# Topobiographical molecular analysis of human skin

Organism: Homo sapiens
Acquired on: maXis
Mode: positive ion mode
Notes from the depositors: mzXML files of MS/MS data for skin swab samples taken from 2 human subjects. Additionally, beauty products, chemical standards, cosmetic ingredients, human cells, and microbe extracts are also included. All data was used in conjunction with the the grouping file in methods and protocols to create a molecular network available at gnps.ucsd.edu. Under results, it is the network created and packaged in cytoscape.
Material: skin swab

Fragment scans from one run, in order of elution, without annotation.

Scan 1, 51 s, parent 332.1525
* 84.895 / 8
* 105.032 / 23
* 107.083 / 5
* 137.064 / 6
* 149.032 / 5
* 149.059 / 100
* 150.064 / 11
* 163.030 / 5
* 200.024 / 5
* 239.237 / 5
* 268.169 / 5
* 291.227 / 4
* 293.038 / 4
* 314.211 / 6

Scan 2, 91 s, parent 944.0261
* 310.038 / 86
* 373.190 / 71
* 457.160 / 68
* 498.481 / 68
* 636.361 / 100
* 650.960 / 68
* 690.343 / 75
* 789.982 / 68
* 863.938 / 71

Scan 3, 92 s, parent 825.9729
* 291.182 / 7
* 295.210 / 9
* 337.211 / 7
* 355.167 / 9
* 471.660 / 9
* 515.300 / 9
* 577.210 / 9
* 584.456 / 7
* 663.019 / 9
* 683.345 / 8
* 689.717 / 11
* 782.301 / 9
* 822.007 / 12
* 825.968 / 100

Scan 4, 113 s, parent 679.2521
* 198.173 / 6
* 267.997 / 7
* 291.087 / 8
* 337.106 / 33
* 337.170 / 6
* 338.103 / 7
* 339.111 / 7
* 350.045 / 7
* 365.134 / 100
* 365.232 / 8
* 366.134 / 32
* 408.884 / 6
* 427.119 / 7
* 539.108 / 6

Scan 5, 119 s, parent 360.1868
* 105.033 / 33
* 106.038 / 5
* 145.063 / 5
* 148.060 / 5
* 151.076 / 5
* 163.076 / 100
* 164.080 / 12
* 190.056 / 5
* 209.050 / 5
* 251.091 / 6
* 319.066 / 6
* 335.165 / 5
* 335.198 / 6
* 345.172 / 5

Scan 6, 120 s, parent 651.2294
* 264.011 / 8
* 280.159 / 7
* 291.080 / 7
* 298.155 / 7
* 299.193 / 9
* 303.189 / 8
* 337.104 / 100
* 338.107 / 27
* 356.198 / 8
* 365.138 / 11
* 420.223 / 7
* 483.204 / 8
* 512.131 / 8
* 613.201 / 8

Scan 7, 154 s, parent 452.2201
* 107.050 / 5
* 110.070 / 18
* 156.075 / 5
* 228.092 / 5
* 233.064 / 6
* 265.134 / 5
* 283.123 / 6
* 286.176 / 5
* 321.140 / 5
* 342.180 / 5
* 359.251 / 11
* 365.145 / 6
* 379.191 / 6
* 452.217 / 100

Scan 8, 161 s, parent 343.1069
* 105.033 / 50
* 106.037 / 10
* 110.073 / 8
* 117.061 / 8
* 163.074 / 100
* 164.078 / 17
* 168.005 / 7
* 181.049 / 20
* 185.166 / 11
* 199.057 / 8
* 222.012 / 8
* 263.065 / 8
* 268.052 / 7
* 341.199 / 9

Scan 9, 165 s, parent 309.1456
* 111.081 / 9
* 119.055 / 7
* 120.097 / 7
* 139.051 / 13
* 147.087 / 7
* 195.050 / 8
* 229.120 / 7
* 237.113 / 8
* 250.078 / 7
* 291.134 / 28
* 292.133 / 11
* 293.148 / 7
* 307.150 / 12
* 309.146 / 100

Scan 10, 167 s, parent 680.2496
* 267.086 / 6
* 297.152 / 7
* 301.085 / 6
* 309.076 / 6
* 337.105 / 33
* 338.115 / 11
* 353.128 / 6
* 365.138 / 100
* 366.139 / 40
* 367.146 / 15
* 368.076 / 6
* 523.170 / 7
* 594.604 / 6
* 624.319 / 6

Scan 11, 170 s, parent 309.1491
* 102.051 / 26
* 125.098 / 23
* 128.047 / 27
* 128.987 / 23
* 137.130 / 23
* 151.032 / 29
* 156.038 / 24
* 223.125 / 27
* 271.160 / 26
* 273.131 / 29
* 291.131 / 100
* 292.133 / 42
* 307.147 / 40
* 307.212 / 26

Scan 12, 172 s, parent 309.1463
* 127.034 / 4
* 139.050 / 6
* 154.077 / 5
* 189.226 / 5
* 231.150 / 4
* 234.984 / 4
* 249.133 / 4
* 254.865 / 5
* 271.258 / 4
* 285.147 / 5
* 291.131 / 15
* 307.118 / 5
* 307.149 / 12
* 309.144 / 100

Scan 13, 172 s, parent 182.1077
* 107.070 / 16
* 141.960 / 4
* 145.016 / 6
* 160.095 / 3
* 163.038 / 3
* 163.133 / 100
* 164.135 / 10
* 182.106 / 20

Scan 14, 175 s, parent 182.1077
* 107.070 / 8
* 108.071 / 5
* 141.960 / 4
* 163.133 / 100
* 164.137 / 8
* 182.105 / 16

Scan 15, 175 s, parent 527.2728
* 104.058 / 7
* 137.058 / 11
* 163.073 / 12
* 181.048 / 15
* 185.082 / 11
* 199.061 / 12
* 220.106 / 8
* 267.158 / 8
* 283.113 / 7
* 343.099 / 26
* 365.136 / 100
* 366.139 / 28
* 367.138 / 15
* 498.481 / 8

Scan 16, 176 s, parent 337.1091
* 98.978 / 5
* 117.052 / 7
* 206.088 / 5
* 239.234 / 5
* 245.072 / 5
* 255.020 / 5
* 255.198 / 5
* 268.098 / 5
* 273.132 / 6
* 298.980 / 5
* 315.167 / 7
* 334.209 / 5
* 335.180 / 5
* 337.104 / 100

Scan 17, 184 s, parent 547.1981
* 181.048 / 7
* 224.064 / 8
* 233.083 / 12
* 238.094 / 8
* 337.103 / 100
* 337.200 / 8
* 338.108 / 20
* 339.124 / 8
* 379.133 / 7
* 462.931 / 8
* 489.871 / 8
* 504.270 / 7
* 509.498 / 8
* 544.356 / 7

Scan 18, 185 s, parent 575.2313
* 233.076 / 14
* 239.132 / 8
* 245.985 / 8
* 295.128 / 8
* 321.208 / 8
* 337.118 / 8
* 365.135 / 100
* 365.194 / 8
* 366.136 / 38
* 381.060 / 8
* 434.171 / 10
* 510.136 / 8
* 511.452 / 8
* 569.435 / 9

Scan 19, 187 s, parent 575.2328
* 131.048 / 7
* 149.064 / 7
* 233.077 / 16
* 235.033 / 6
* 240.971 / 6
* 278.050 / 6
* 316.164 / 6
* 328.872 / 7
* 341.269 / 8
* 365.137 / 100
* 366.135 / 36
* 444.243 / 6
* 535.228 / 6
* 553.408 / 6

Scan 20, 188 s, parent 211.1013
* 105.033 / 56
* 106.038 / 11
* 113.969 / 5
* 115.049 / 7
* 149.060 / 100
* 150.063 / 23
* 150.097 / 6
* 162.903 / 6
* 163.116 / 6
* 167.073 / 5
* 175.120 / 6
* 178.948 / 7
* 195.069 / 5
* 204.097 / 5

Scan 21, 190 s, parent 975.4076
* 107.048 / 6
* 133.066 / 7
* 258.083 / 9
* 289.073 / 6
* 315.162 / 9
* 335.087 / 4
* 353.110 / 4
* 496.192 / 12
* 496.684 / 5
* 499.194 / 100
* 500.200 / 18
* 501.198 / 6
* 734.284 / 5
* 734.790 / 10

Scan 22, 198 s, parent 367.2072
* 137.068 / 5
* 215.049 / 4
* 243.098 / 9
* 249.154 / 4
* 251.119 / 5
* 252.129 / 5
* 301.151 / 4
* 309.165 / 4
* 312.708 / 4
* 332.180 / 5
* 335.231 / 4
* 365.133 / 100
* 365.188 / 10
* 367.208 / 14

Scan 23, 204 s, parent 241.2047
* 101.061 / 13
* 119.077 / 7
* 123.113 / 9
* 149.132 / 7
* 153.128 / 7
* 177.086 / 7
* 180.099 / 8
* 205.194 / 14
* 206.059 / 7
* 209.150 / 9
* 223.093 / 11
* 233.110 / 7
* 239.064 / 11
* 241.204 / 100

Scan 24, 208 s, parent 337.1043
* 103.054 / 3
* 107.049 / 3
* 149.098 / 3
* 163.116 / 3
* 178.077 / 3
* 222.071 / 3
* 235.142 / 3
* 275.193 / 3
* 289.083 / 3
* 297.051 / 3
* 307.094 / 3
* 335.147 / 5
* 335.179 / 11
* 337.104 / 100

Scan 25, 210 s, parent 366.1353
* 119.079 / 15
* 121.040 / 15
* 127.079 / 17
* 145.066 / 17
* 156.073 / 13
* 183.082 / 18
* 183.108 / 17
* 195.105 / 15
* 233.128 / 15
* 314.060 / 15
* 323.117 / 14
* 358.695 / 14
* 364.199 / 17
* 366.139 / 100

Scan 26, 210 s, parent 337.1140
* 105.034 / 25
* 107.051 / 25
* 149.061 / 24
* 151.088 / 26
* 185.040 / 53
* 187.148 / 24
* 191.104 / 24
* 221.136 / 29
* 260.094 / 26
* 290.186 / 26
* 300.367 / 25
* 317.110 / 28
* 335.179 / 100
* 335.214 / 44

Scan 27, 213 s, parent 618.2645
* 115.039 / 14
* 199.142 / 14
* 207.114 / 13
* 208.943 / 14
* 255.112 / 12
* 277.133 / 12
* 337.103 / 21
* 383.976 / 16
* 384.008 / 18
* 484.219 / 13
* 529.282 / 13
* 614.752 / 13
* 615.245 / 14
* 618.262 / 100

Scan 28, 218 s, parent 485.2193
* 105.072 / 7
* 113.068 / 9
* 142.122 / 11
* 153.099 / 8
* 207.016 / 10
* 233.080 / 7
* 261.108 / 8
* 269.089 / 7
* 338.015 / 7
* 339.112 / 9
* 432.247 / 11
* 439.165 / 7
* 469.198 / 7
* 485.214 / 100

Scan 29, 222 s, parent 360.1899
* 105.033 / 28
* 106.037 / 13
* 109.099 / 6
* 163.074 / 100
* 164.079 / 18
* 165.079 / 6
* 198.019 / 7
* 207.091 / 7
* 209.153 / 10
* 235.173 / 6
* 268.179 / 9
* 280.166 / 6
* 303.148 / 6
* 350.681 / 8

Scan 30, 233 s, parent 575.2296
* 179.094 / 8
* 197.013 / 8
* 260.110 / 9
* 261.107 / 39
* 262.125 / 13
* 270.899 / 8
* 303.169 / 8
* 337.102 / 100
* 338.102 / 17
* 339.103 / 14
* 365.134 / 13
* 451.777 / 8
* 480.503 / 9
* 529.031 / 9

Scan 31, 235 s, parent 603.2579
* 95.088 / 8
* 123.043 / 7
* 188.016 / 8
* 284.054 / 8
* 307.094 / 8
* 311.189 / 12
* 330.240 / 8
* 365.135 / 100
* 366.135 / 16
* 387.139 / 8
* 409.213 / 8
* 497.607 / 8
* 572.081 / 8
* 580.497 / 8

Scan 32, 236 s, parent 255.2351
* 105.033 / 37
* 106.036 / 7
* 111.119 / 7
* 123.115 / 7
* 125.095 / 7
* 149.134 / 11
* 153.118 / 6
* 163.076 / 100
* 164.076 / 14
* 167.148 / 7
* 193.119 / 7
* 217.073 / 8
* 219.206 / 9
* 236.082 / 7

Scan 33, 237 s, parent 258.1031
* 105.033 / 50
* 106.038 / 6
* 160.993 / 5
* 163.075 / 100
* 164.077 / 17
* 179.001 / 6
* 189.130 / 4
* 201.786 / 5
* 217.083 / 4
* 238.088 / 4
* 239.101 / 8
* 239.127 / 58
* 240.132 / 18
* 258.101 / 38

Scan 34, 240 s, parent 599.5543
* 166.057 / 9
* 181.061 / 12
* 193.111 / 9
* 261.110 / 46
* 363.181 / 9
* 364.076 / 12
* 365.135 / 100
* 365.194 / 20
* 366.140 / 26
* 441.214 / 14
* 481.244 / 10
* 562.341 / 13
* 586.505 / 9
* 599.546 / 13

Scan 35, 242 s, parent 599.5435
* 98.127 / 5
* 163.075 / 8
* 243.061 / 7
* 261.108 / 43
* 286.082 / 5
* 301.106 / 5
* 363.072 / 5
* 365.134 / 100
* 366.136 / 16
* 414.111 / 6
* 427.243 / 6
* 527.268 / 5
* 561.370 / 5
* 597.333 / 6

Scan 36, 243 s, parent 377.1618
* 117.003 / 6
* 135.092 / 7
* 142.109 / 6
* 147.087 / 6
* 159.101 / 6
* 164.083 / 7
* 173.050 / 6
* 197.010 / 12
* 206.088 / 6
* 215.026 / 8
* 258.100 / 100
* 259.102 / 16
* 282.150 / 7
* 295.089 / 17

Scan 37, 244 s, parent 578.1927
* 93.072 / 11
* 156.083 / 8
* 160.985 / 11
* 179.001 / 13
* 197.012 / 11
* 205.110 / 8
* 261.109 / 50
* 262.112 / 18
* 337.103 / 100
* 338.110 / 27
* 339.114 / 17
* 461.943 / 10
* 526.610 / 10
* 578.200 / 14

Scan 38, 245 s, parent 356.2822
* 95.053 / 9
* 117.074 / 7
* 140.841 / 8
* 161.002 / 7
* 163.071 / 7
* 192.148 / 7
* 259.226 / 7
* 262.118 / 7
* 306.185 / 8
* 322.206 / 7
* 327.212 / 8
* 353.226 / 12
* 354.232 / 19
* 356.278 / 100

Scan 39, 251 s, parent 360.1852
* 105.034 / 24
* 106.037 / 14
* 127.081 / 7
* 143.104 / 7
* 163.076 / 100
* 164.076 / 8
* 197.144 / 7
* 213.010 / 7
* 272.748 / 7
* 294.265 / 8
* 297.223 / 8
* 337.203 / 7
* 340.253 / 8
* 358.070 / 8

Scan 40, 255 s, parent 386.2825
* 119.058 / 4
* 135.117 / 4
* 136.087 / 7
* 167.117 / 4
* 182.093 / 15
* 211.139 / 4
* 216.191 / 4
* 227.144 / 4
* 242.124 / 4
* 250.158 / 4
* 313.268 / 5
* 340.283 / 5
* 384.105 / 4
* 386.280 / 100

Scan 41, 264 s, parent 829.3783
* 243.050 / 40
* 251.035 / 12
* 255.234 / 18
* 256.231 / 10
* 279.070 / 10
* 365.145 / 11
* 377.071 / 100
* 378.068 / 16
* 379.079 / 15
* 395.081 / 24
* 521.121 / 11
* 539.130 / 13
* 557.129 / 17
* 825.966 / 9

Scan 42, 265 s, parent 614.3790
* 157.093 / 8
* 163.059 / 38
* 204.021 / 9
* 219.214 / 11
* 237.222 / 12
* 255.232 / 100
* 256.235 / 16
* 273.239 / 16
* 274.242 / 8
* 311.177 / 12
* 325.118 / 11
* 365.129 / 10
* 389.051 / 8
* 482.243 / 9

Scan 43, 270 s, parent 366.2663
* 114.060 / 24
* 207.008 / 18
* 263.885 / 17
* 279.126 / 20
* 286.287 / 19
* 290.799 / 16
* 298.214 / 19
* 307.286 / 19
* 311.181 / 22
* 313.039 / 17
* 332.677 / 18
* 348.256 / 55
* 349.251 / 24
* 366.266 / 100

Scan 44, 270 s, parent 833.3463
* 102.059 / 10
* 145.061 / 9
* 315.069 / 9
* 435.100 / 16
* 457.281 / 26
* 497.271 / 9
* 523.635 / 9
* 643.363 / 9
* 655.871 / 11
* 657.782 / 12
* 689.331 / 22
* 690.335 / 24
* 711.167 / 9
* 833.341 / 100

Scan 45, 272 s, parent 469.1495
* 127.117 / 7
* 150.832 / 7
* 231.144 / 6
* 237.116 / 6
* 241.138 / 7
* 332.952 / 6
* 353.231 / 6
* 365.148 / 6
* 375.017 / 6
* 405.205 / 6
* 420.366 / 7
* 427.280 / 6
* 445.183 / 6
* 469.146 / 100

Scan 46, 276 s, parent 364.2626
* 110.071 / 38
* 165.083 / 33
* 166.124 / 33
* 257.149 / 33
* 258.867 / 35
* 277.189 / 36
* 292.275 / 33
* 295.244 / 35
* 297.051 / 41
* 303.124 / 35
* 319.169 / 53
* 319.297 / 56
* 362.187 / 39
* 364.257 / 100

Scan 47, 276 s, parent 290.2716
* 106.084 / 9
* 224.236 / 3
* 254.247 / 17
* 255.250 / 5
* 272.259 / 20
* 273.193 / 5
* 273.262 / 4
* 288.290 / 100
* 290.268 / 47

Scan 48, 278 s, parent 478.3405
* 91.054 / 7
* 196.118 / 9
* 224.124 / 7
* 254.141 / 9
* 316.125 / 9
* 316.284 / 32
* 318.299 / 9
* 344.202 / 7
* 417.224 / 7
* 423.654 / 7
* 450.168 / 8
* 463.333 / 8
* 475.327 / 8
* 478.335 / 100

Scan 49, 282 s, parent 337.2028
* 139.154 / 24
* 160.990 / 27
* 192.167 / 27
* 201.111 / 28
* 233.152 / 26
* 245.138 / 26
* 263.159 / 26
* 293.263 / 32
* 298.115 / 25
* 326.144 / 27
* 334.294 / 100
* 335.217 / 89
* 335.300 / 97
* 337.199 / 72

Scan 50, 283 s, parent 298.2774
* 132.081 / 7
* 216.147 / 7
* 219.206 / 7
* 248.237 / 8
* 250.252 / 19
* 252.278 / 7
* 257.247 / 9
* 262.248 / 9
* 278.260 / 11
* 280.263 / 100
* 281.263 / 40
* 282.273 / 11
* 296.258 / 7
* 298.277 / 33

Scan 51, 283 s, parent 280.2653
* 93.053 / 3
* 107.071 / 3
* 112.990 / 3
* 120.079 / 3
* 156.069 / 4
* 189.095 / 3
* 248.234 / 6
* 251.254 / 3
* 262.251 / 12
* 263.256 / 3
* 274.148 / 3
* 277.924 / 4
* 278.249 / 8
* 280.262 / 100

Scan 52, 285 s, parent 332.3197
* 91.054 / 7
* 105.033 / 30
* 107.042 / 9
* 121.035 / 7
* 124.985 / 8
* 149.059 / 100
* 150.065 / 10
* 153.128 / 7
* 194.104 / 10
* 195.067 / 7
* 224.109 / 9
* 258.298 / 8
* 293.001 / 8
* 309.150 / 8

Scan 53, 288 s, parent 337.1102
* 144.002 / 22
* 150.085 / 22
* 207.139 / 26
* 222.069 / 25
* 257.232 / 24
* 277.096 / 29
* 279.258 / 26
* 287.199 / 24
* 293.178 / 22
* 294.176 / 25
* 301.178 / 24
* 311.925 / 27
* 335.213 / 100
* 335.305 / 24

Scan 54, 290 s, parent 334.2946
* 97.963 / 14
* 105.032 / 20
* 106.035 / 14
* 121.101 / 14
* 139.039 / 14
* 149.058 / 100
* 150.062 / 24
* 173.131 / 14
* 174.093 / 13
* 281.199 / 12
* 296.174 / 14
* 316.282 / 41
* 317.282 / 15
* 334.293 / 61

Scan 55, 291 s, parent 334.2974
* 105.035 / 10
* 125.096 / 10
* 149.059 / 68
* 150.066 / 14
* 167.117 / 11
* 201.137 / 11
* 232.130 / 12
* 238.250 / 9
* 298.277 / 19
* 299.278 / 11
* 311.178 / 11
* 316.283 / 81
* 317.290 / 20
* 334.294 / 100

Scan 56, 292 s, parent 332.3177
* 95.084 / 8
* 105.033 / 21
* 121.062 / 9
* 143.087 / 8
* 149.059 / 100
* 150.060 / 10
* 155.105 / 9
* 245.976 / 10
* 256.776 / 7
* 270.268 / 7
* 311.117 / 8
* 316.089 / 8
* 316.276 / 10
* 332.313 / 85

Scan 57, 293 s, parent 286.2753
* 110.107 / 58
* 121.102 / 81
* 131.057 / 51
* 135.119 / 63
* 175.152 / 51
* 235.176 / 51
* 243.149 / 58
* 244.254 / 53
* 245.231 / 53
* 252.031 / 60
* 252.199 / 58
* 268.264 / 81
* 280.043 / 63
* 286.277 / 100

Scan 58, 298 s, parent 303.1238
* 113.061 / 17
* 121.105 / 10
* 159.071 / 9
* 163.073 / 11
* 209.133 / 8
* 210.098 / 9
* 243.092 / 9
* 249.082 / 11
* 259.206 / 14
* 263.075 / 8
* 267.168 / 10
* 268.254 / 8
* 287.201 / 13
* 303.119 / 100

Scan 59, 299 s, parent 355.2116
* 159.048 / 8
* 163.076 / 8
* 165.095 / 7
* 189.032 / 9
* 194.196 / 8
* 211.085 / 8
* 225.069 / 8
* 245.076 / 9
* 249.155 / 7
* 264.202 / 7
* 294.708 / 8
* 323.185 / 8
* 344.192 / 9
* 355.208 / 100

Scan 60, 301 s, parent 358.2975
* 105.034 / 34
* 115.085 / 7
* 125.101 / 7
* 152.111 / 7
* 163.075 / 100
* 164.078 / 21
* 167.073 / 7
* 195.144 / 7
* 215.020 / 8
* 227.048 / 8
* 299.227 / 10
* 335.231 / 7
* 339.214 / 7
* 358.295 / 59

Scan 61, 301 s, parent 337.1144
* 113.966 / 97
* 117.067 / 76
* 119.009 / 76
* 135.082 / 83
* 238.094 / 79
* 238.146 / 83
* 243.127 / 76
* 254.089 / 76
* 259.120 / 76
* 275.201 / 90
* 277.136 / 86
* 283.210 / 100
* 293.222 / 79
* 335.217 / 100

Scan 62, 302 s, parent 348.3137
* 95.086 / 8
* 149.059 / 10
* 201.128 / 8
* 222.193 / 8
* 226.174 / 9
* 248.091 / 9
* 293.212 / 8
* 294.286 / 11
* 303.193 / 12
* 324.194 / 10
* 327.157 / 13
* 330.299 / 52
* 333.305 / 11
* 348.309 / 100

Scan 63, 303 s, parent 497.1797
* 92.056 / 8
* 141.040 / 10
* 205.073 / 9
* 214.134 / 9
* 229.084 / 8
* 233.067 / 8
* 261.108 / 8
* 276.064 / 8
* 346.193 / 8
* 359.678 / 9
* 381.089 / 11
* 444.457 / 8
* 494.355 / 8
* 497.179 / 100

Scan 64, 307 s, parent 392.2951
* 110.070 / 42
* 149.025 / 6
* 155.086 / 7
* 156.075 / 23
* 157.068 / 6
* 197.052 / 7
* 234.094 / 7
* 240.172 / 7
* 259.197 / 8
* 277.182 / 6
* 310.206 / 8
* 341.254 / 6
* 346.281 / 11
* 392.291 / 100

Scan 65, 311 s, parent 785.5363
* 117.069 / 5
* 119.087 / 10
* 152.067 / 4
* 212.224 / 4
* 260.203 / 4
* 268.262 / 100
* 269.267 / 13
* 272.065 / 4
* 371.325 / 72
* 372.329 / 24
* 416.208 / 5
* 437.192 / 7
* 438.200 / 8
* 782.340 / 6

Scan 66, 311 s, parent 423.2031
* 155.009 / 63
* 159.121 / 74
* 165.149 / 60
* 166.088 / 71
* 196.023 / 71
* 239.117 / 66
* 289.049 / 66
* 308.129 / 74
* 318.299 / 91
* 339.148 / 100
* 347.171 / 71
* 376.262 / 71
* 420.410 / 66
* 421.211 / 69

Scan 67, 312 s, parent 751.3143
* 80.878 / 6
* 132.026 / 7
* 335.242 / 7
* 337.100 / 11
* 348.161 / 7
* 416.222 / 10
* 437.072 / 7
* 437.192 / 100
* 438.197 / 32
* 439.202 / 10
* 441.214 / 7
* 497.177 / 7
* 717.900 / 6
* 733.331 / 7

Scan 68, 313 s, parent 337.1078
* 91.052 / 4
* 141.967 / 6
* 162.938 / 4
* 217.159 / 4
* 227.185 / 5
* 245.197 / 5
* 275.090 / 4
* 279.042 / 4
* 284.936 / 4
* 313.151 / 5
* 321.179 / 4
* 323.135 / 4
* 335.221 / 29
* 337.104 / 100

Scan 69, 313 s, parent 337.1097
* 151.007 / 4
* 151.098 / 4
* 197.110 / 4
* 203.144 / 4
* 205.038 / 4
* 257.040 / 4
* 260.020 / 4
* 280.086 / 4
* 289.299 / 4
* 294.026 / 5
* 306.091 / 4
* 313.158 / 4
* 335.215 / 38
* 337.105 / 100

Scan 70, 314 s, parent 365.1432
* 92.056 / 36
* 153.057 / 36
* 212.120 / 30
* 243.101 / 39
* 271.118 / 36
* 290.053 / 43
* 299.121 / 30
* 345.323 / 100
* 348.237 / 31
* 348.755 / 30
* 362.253 / 31
* 362.315 / 46
* 362.325 / 30
* 363.328 / 76

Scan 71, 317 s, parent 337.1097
* 121.105 / 15
* 129.048 / 16
* 157.100 / 14
* 161.129 / 15
* 163.116 / 17
* 211.108 / 15
* 271.170 / 18
* 278.846 / 15
* 285.120 / 15
* 301.230 / 16
* 303.127 / 15
* 313.144 / 15
* 321.218 / 19
* 335.221 / 100

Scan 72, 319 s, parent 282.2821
* 102.063 / 30
* 103.074 / 30
* 109.102 / 30
* 125.023 / 32
* 135.041 / 41
* 164.080 / 34
* 179.079 / 34
* 225.233 / 32
* 241.085 / 32
* 252.265 / 100
* 253.274 / 32
* 264.266 / 42
* 265.140 / 31
* 265.269 / 47

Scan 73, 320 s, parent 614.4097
* 111.104 / 9
* 153.069 / 11
* 264.267 / 12
* 265.918 / 9
* 282.278 / 66
* 283.284 / 36
* 300.288 / 100
* 301.295 / 38
* 332.317 / 9
* 338.098 / 9
* 440.709 / 9
* 594.531 / 9
* 612.304 / 9
* 612.379 / 14

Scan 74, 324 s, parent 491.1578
* 105.033 / 16
* 149.059 / 17
* 267.054 / 5
* 334.095 / 100
* 335.097 / 11
* 336.089 / 3
* 371.078 / 8
* 389.095 / 3
* 475.104 / 17
* 476.106 / 3

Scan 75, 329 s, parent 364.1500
* 105.070 / 34
* 133.079 / 33
* 163.071 / 33
* 165.082 / 61
* 202.063 / 34
* 210.109 / 78
* 243.097 / 34
* 305.107 / 34
* 306.109 / 39
* 321.247 / 34
* 324.121 / 43
* 341.130 / 100
* 342.134 / 70
* 349.896 / 34

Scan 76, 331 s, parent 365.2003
* 105.035 / 58
* 123.046 / 35
* 127.119 / 23
* 164.932 / 22
* 177.090 / 100
* 178.090 / 23
* 243.161 / 63
* 244.165 / 27
* 259.178 / 23
* 285.214 / 23
* 323.122 / 32
* 341.131 / 34
* 347.182 / 29
* 348.187 / 32

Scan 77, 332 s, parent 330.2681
* 105.032 / 44
* 106.050 / 48
* 107.046 / 7
* 111.041 / 6
* 120.092 / 6
* 120.946 / 6
* 121.031 / 10
* 149.060 / 100
* 149.090 / 6
* 150.061 / 12
* 157.095 / 6
* 217.192 / 6
* 291.138 / 7
* 312.257 / 13

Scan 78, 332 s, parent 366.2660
* 123.076 / 14
* 175.094 / 14
* 177.089 / 20
* 243.102 / 17
* 243.155 / 23
* 272.222 / 14
* 280.192 / 13
* 304.229 / 14
* 323.117 / 22
* 341.134 / 19
* 347.186 / 16
* 348.257 / 29
* 359.138 / 15
* 366.262 / 100

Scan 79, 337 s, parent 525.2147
* 106.067 / 12
* 107.046 / 9
* 109.062 / 9
* 142.940 / 9
* 193.053 / 10
* 234.085 / 10
* 291.121 / 10
* 322.828 / 11
* 474.359 / 10
* 493.354 / 10
* 505.333 / 19
* 507.982 / 11
* 508.489 / 10
* 525.207 / 100

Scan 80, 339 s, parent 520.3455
* 97.050 / 10
* 105.035 / 23
* 117.091 / 24
* 135.078 / 9
* 149.022 / 13
* 163.074 / 33
* 210.124 / 9
* 245.072 / 10
* 353.012 / 11
* 365.144 / 10
* 498.981 / 17
* 507.491 / 16
* 518.383 / 14
* 520.339 / 100

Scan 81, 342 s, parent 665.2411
* 172.112 / 9
* 318.239 / 10
* 320.260 / 11
* 337.103 / 64
* 338.108 / 13
* 349.175 / 9
* 351.119 / 100
* 352.123 / 26
* 354.108 / 8
* 365.137 / 9
* 397.152 / 10
* 397.267 / 11
* 445.266 / 8
* 539.694 / 9

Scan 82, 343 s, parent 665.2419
* 118.942 / 8
* 155.103 / 8
* 163.078 / 10
* 255.226 / 10
* 311.237 / 10
* 337.105 / 100
* 338.108 / 28
* 339.103 / 12
* 351.119 / 73
* 352.129 / 20
* 353.115 / 13
* 354.927 / 8
* 451.257 / 8
* 591.979 / 8

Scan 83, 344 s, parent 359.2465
* 105.034 / 61
* 130.016 / 8
* 163.074 / 100
* 164.078 / 14
* 183.047 / 9
* 187.142 / 10
* 217.145 / 15
* 237.159 / 9
* 249.176 / 9
* 296.298 / 15
* 297.297 / 17
* 321.176 / 10
* 325.265 / 9
* 341.088 / 10

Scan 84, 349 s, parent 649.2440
* 109.066 / 7
* 129.064 / 7
* 208.987 / 9
* 270.984 / 9
* 307.087 / 11
* 307.721 / 8
* 318.005 / 7
* 336.222 / 7
* 337.104 / 49
* 365.134 / 100
* 366.133 / 11
* 367.243 / 9
* 468.234 / 7
* 477.217 / 8

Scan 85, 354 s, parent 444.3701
* 93.122 / 5
* 105.034 / 11
* 109.107 / 5
* 172.094 / 6
* 186.077 / 6
* 283.163 / 5
* 309.282 / 6
* 325.211 / 6
* 356.148 / 6
* 385.307 / 6
* 427.093 / 8
* 427.309 / 6
* 442.744 / 5
* 444.368 / 100

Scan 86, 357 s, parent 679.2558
* 151.063 / 9
* 210.141 / 10
* 223.077 / 9
* 243.168 / 9
* 245.172 / 9
* 287.195 / 12
* 303.169 / 10
* 335.221 / 10
* 337.105 / 87
* 338.106 / 29
* 355.159 / 13
* 365.136 / 100
* 366.138 / 17
* 579.367 / 15

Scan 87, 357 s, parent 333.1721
* 105.032 / 30
* 135.119 / 6
* 149.060 / 100
* 150.064 / 9
* 153.018 / 7
* 199.041 / 6
* 205.124 / 5
* 209.176 / 5
* 253.210 / 27
* 254.214 / 20
* 261.227 / 6
* 291.182 / 6
* 297.233 / 5
* 331.216 / 9

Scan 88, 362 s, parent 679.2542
* 105.035 / 20
* 149.059 / 13
* 163.075 / 16
* 197.096 / 9
* 315.174 / 9
* 319.193 / 21
* 337.103 / 67
* 337.203 / 17
* 338.107 / 17
* 352.186 / 10
* 365.137 / 100
* 366.140 / 24
* 367.136 / 19
* 676.323 / 13

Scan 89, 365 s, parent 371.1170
* 105.033 / 100
* 106.035 / 7
* 163.075 / 83
* 164.080 / 7
* 164.998 / 6
* 233.234 / 7
* 235.000 / 9
* 283.263 / 9
* 295.048 / 6
* 309.093 / 7
* 353.265 / 6
* 369.114 / 11
* 369.353 / 10
* 371.115 / 56

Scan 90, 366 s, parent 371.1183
* 105.034 / 92
* 106.037 / 21
* 141.082 / 12
* 163.007 / 9
* 163.075 / 100
* 164.072 / 17
* 194.966 / 13
* 295.038 / 10
* 309.089 / 16
* 310.096 / 15
* 311.096 / 11
* 369.120 / 14
* 369.179 / 9
* 369.341 / 11

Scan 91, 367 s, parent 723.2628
* 381.109 / 100
* 382.113 / 19
* 383.112 / 10
